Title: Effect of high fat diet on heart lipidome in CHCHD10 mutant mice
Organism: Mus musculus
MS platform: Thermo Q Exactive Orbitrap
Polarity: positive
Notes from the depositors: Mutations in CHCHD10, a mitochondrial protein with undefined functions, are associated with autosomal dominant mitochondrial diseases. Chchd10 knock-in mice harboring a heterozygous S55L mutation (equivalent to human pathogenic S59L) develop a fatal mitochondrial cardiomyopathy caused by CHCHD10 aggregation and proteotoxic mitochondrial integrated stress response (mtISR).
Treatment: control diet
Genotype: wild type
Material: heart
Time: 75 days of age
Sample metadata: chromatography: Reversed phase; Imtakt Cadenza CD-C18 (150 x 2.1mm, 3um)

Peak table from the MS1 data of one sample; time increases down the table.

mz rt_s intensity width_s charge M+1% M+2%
1022.7482 1243 5.4e5 6 1 77 -
776.5920 1243 5.2e5 8 - - -
912.6000 1243 4.1e5 8 - - -
871.7339 1243 3.5e5 7 - - -
536.1647 1243 3.4e5 7 - - -
775.6683 1244 1.3e6 10 - - -
903.6524 1244 9.2e5 8 1 51 -
738.6004 1244 6.9e5 6 - - -
815.6081 1244 4.2e5 12 - - -
752.5924 1244 3.6e5 9 - - -
837.1437 1244 3.2e5 6 - - -
872.6350 1245 1.0e6 14 1 60 49
1121.9945 1245 2.9e5 8 - - -
866.6606 1246 4.3e6 10 1 53 -
876.6811 1246 6.2e5 10 1 57 -
626.5858 1246 5.6e5 14 - - -
665.5794 1246 3.4e5 9 - - -
642.5446 1247 2.4e6 10 1 55 -
385.2728 1247 1.8e6 9 1 40 -
819.6934 1247 1.6e6 9 1 45 -
1166.7691 1247 4.6e5 9 - - -
625.5161 1247 4.4e5 7 - - -
875.7012 1247 3.8e5 7 - - -
588.5567 1248 4.3e6 8 1 37 11
846.6196 1248 2.9e6 12 1 53 -
1191.7783 1248 2.8e6 15 1 64 27
569.5396 1248 2.6e6 8 - - -
839.6966 1248 1.9e6 10 1 66 -
645.5431 1248 1.6e6 10 - - -
609.5329 1248 1.5e6 12 - - -
1198.0871 1248 1.3e6 12 1 52 -
823.1599 1248 1.1e6 9 - - -
345.3263 1248 1.1e6 8 - - -
646.5483 1248 1.1e6 7 - - -
802.6766 1248 8.7e5 8 - - -
776.6716 1248 6.3e5 13 - - -
770.6461 1248 5.8e5 8 - - -
363.2884 1248 5.8e5 7 - - -
771.6457 1248 4.6e5 6 - - -
651.5356 1248 4.2e5 8 - - -
832.5820 1248 3.4e5 12 - - -
604.5770 1250 5.6e6 8 - - -
810.1497 1250 1.6e6 9 - - -
706.5727 1250 9.7e5 9 1 46 -
668.5604 1250 9.1e5 8 1 39 -
886.5859 1250 5.0e5 9 1 73 -
647.6294 1250 5.0e5 8 1 30 -
759.5729 1250 4.6e5 9 - - -
1182.7919 1251 5.0e5 19 - - -
647.5004 1251 3.6e5 13 - - -
587.5491 1251 3.3e5 8 - - -
678.5273 1251 3.1e5 8 - - -
868.6767 1252 4.5e6 12 1 68 17
732.5848 1252 2.4e6 19 1 41 17
633.6163 1252 1.1e6 11 1 60 -
896.6351 1252 8.5e5 11 1 51 -
598.5409 1252 6.2e5 8 - - -
712.6110 1252 5.5e5 6 - - -
736.5432 1252 3.3e5 14 - - -
783.6089 1253 1.9e6 11 1 36 -
808.6195 1253 1.6e6 11 - - -
848.6186 1253 9.3e5 9 1 54 -
865.6461 1253 7.3e5 12 - - -
732.6244 1253 7.2e5 9 - - -
822.6522 1253 6.5e5 9 - - -
918.7582 1253 6.5e5 7 1 93 -
996.7324 1253 5.1e5 13 - - -
1165.7625 1253 5.0e5 20 - - -
755.5769 1253 4.9e5 8 - - -
869.6104 1253 4.7e5 9 - - -
800.6715 1253 4.3e5 5 - - -
1189.7612 1253 3.7e5 7 - - -
877.6388 1254 1.2e6 13 1 40 -
624.5550 1254 1.1e6 18 1 60 -
868.6066 1254 4.2e5 21 - - -
794.6069 1254 3.6e5 14 - - -
891.6629 1254 3.4e5 8 - - -
625.5048 1254 3.4e5 9 - - -
1183.7940 1254 2.9e5 16 - - -
778.5712 1255 1.8e6 12 - - -
894.6267 1255 1.7e6 14 1 59 -
603.4953 1255 3.4e5 8 - - -
568.5659 1257 1.8e6 8 1 36 7
762.6365 1257 7.6e5 8 1 42 -
629.5113 1257 5.5e5 18 - - -
590.5473 1258 4.2e5 8 - - -
904.6798 1258 4.0e5 9 1 78 -
848.6566 1258 3.3e5 8 - - -
658.4868 1258 3.3e5 18 - - -
1173.7689 1258 3.1e5 14 - - -
921.6452 1258 3.0e5 13 - - -
800.5537 1258 2.9e5 16 1 61 -
712.5850 1259 3.0e6 9 1 62 -
997.3077 1259 3.8e5 8 1 93 65
1188.7494 1259 3.0e5 8 - - -
822.6412 1260 1.7e6 8 1 51 -
717.5415 1260 1.5e6 9 1 43 20
800.6599 1260 9.2e5 11 - - -
615.4953 1260 9.1e5 24 1 44 -
738.6246 1260 6.5e5 12 - - -
